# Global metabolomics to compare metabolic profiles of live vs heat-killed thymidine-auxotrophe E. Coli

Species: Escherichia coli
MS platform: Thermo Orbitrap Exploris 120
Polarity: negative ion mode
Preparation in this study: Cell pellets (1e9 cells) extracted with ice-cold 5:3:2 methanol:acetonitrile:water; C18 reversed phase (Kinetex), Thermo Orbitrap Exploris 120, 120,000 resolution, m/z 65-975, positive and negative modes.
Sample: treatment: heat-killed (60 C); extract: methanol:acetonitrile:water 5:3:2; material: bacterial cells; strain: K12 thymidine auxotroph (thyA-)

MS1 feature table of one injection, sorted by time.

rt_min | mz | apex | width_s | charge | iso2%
3.67 | 509.330 | 1.6e5 | 1 | - | -
3.67 | 447.244 | 1.2e5 | 10 | - | -
3.67 | 538.396 | 1.2e5 | 3 | - | -
3.67 | 755.547 | 1.1e5 | 2 | - | -
3.67 | 501.230 | 8.3e4 | 2 | - | -
3.68 | 275.071 | 3.0e5 | 14 | - | -
3.68 | 706.584 | 2.2e5 | 9 | - | -
3.68 | 423.145 | 1.5e5 | 4 | - | -
3.68 | 422.150 | 1.4e5 | 5 | - | -
3.68 | 351.087 | 1.3e5 | 8 | - | -
3.68 | 453.271 | 1.2e5 | 4 | - | -
3.68 | 277.068 | 1.2e5 | 10 | - | -
3.68 | 79.390 | 9.9e4 | 18 | - | -
3.68 | 509.400 | 6.2e4 | 1 | - | -
3.68 | 460.258 | 5.6e4 | 2 | - | -
3.68 | 789.421 | 1.7e5 | 2 | - | -
3.68 | 407.266 | 1.6e5 | 4 | - | -
3.68 | 377.298 | 1.2e5 | 3 | - | -
3.68 | 345.174 | 1.1e5 | 12 | - | -
3.68 | 75.507 | 1.0e5 | 16 | - | -
3.68 | 834.579 | 1.0e5 | 5 | - | -
3.68 | 517.261 | 8.5e4 | 3 | - | -
3.68 | 768.667 | 3.1e5 | 5 | 1 | -
3.68 | 704.594 | 1.3e5 | 6 | - | -
3.68 | 761.561 | 1.1e5 | 4 | - | -
3.68 | 779.571 | 1.1e5 | 3 | - | -
3.68 | 753.644 | 7.4e4 | 3 | - | -
3.68 | 114.020 | 7.1e4 | 1 | - | -
3.69 | 594.376 | 3.0e5 | 5 | - | -
3.69 | 749.451 | 1.8e5 | 4 | - | -
3.69 | 765.656 | 1.6e5 | 2 | - | -
3.69 | 99.926 | 1.5e5 | 5 | - | -
3.69 | 365.164 | 2.9e5 | 9 | - | -
3.69 | 691.574 | 1.4e5 | 4 | - | -
3.69 | 178.038 | 1.3e5 | 2 | - | -
3.69 | 525.201 | 8.5e4 | 2 | - | -
3.70 | 467.287 | 7.0e5 | 6 | - | -
3.70 | 118.927 | 6.7e5 | 4 | - | -
3.70 | 369.269 | 2.0e5 | 2 | - | -
3.70 | 676.493 | 1.9e5 | 4 | - | -
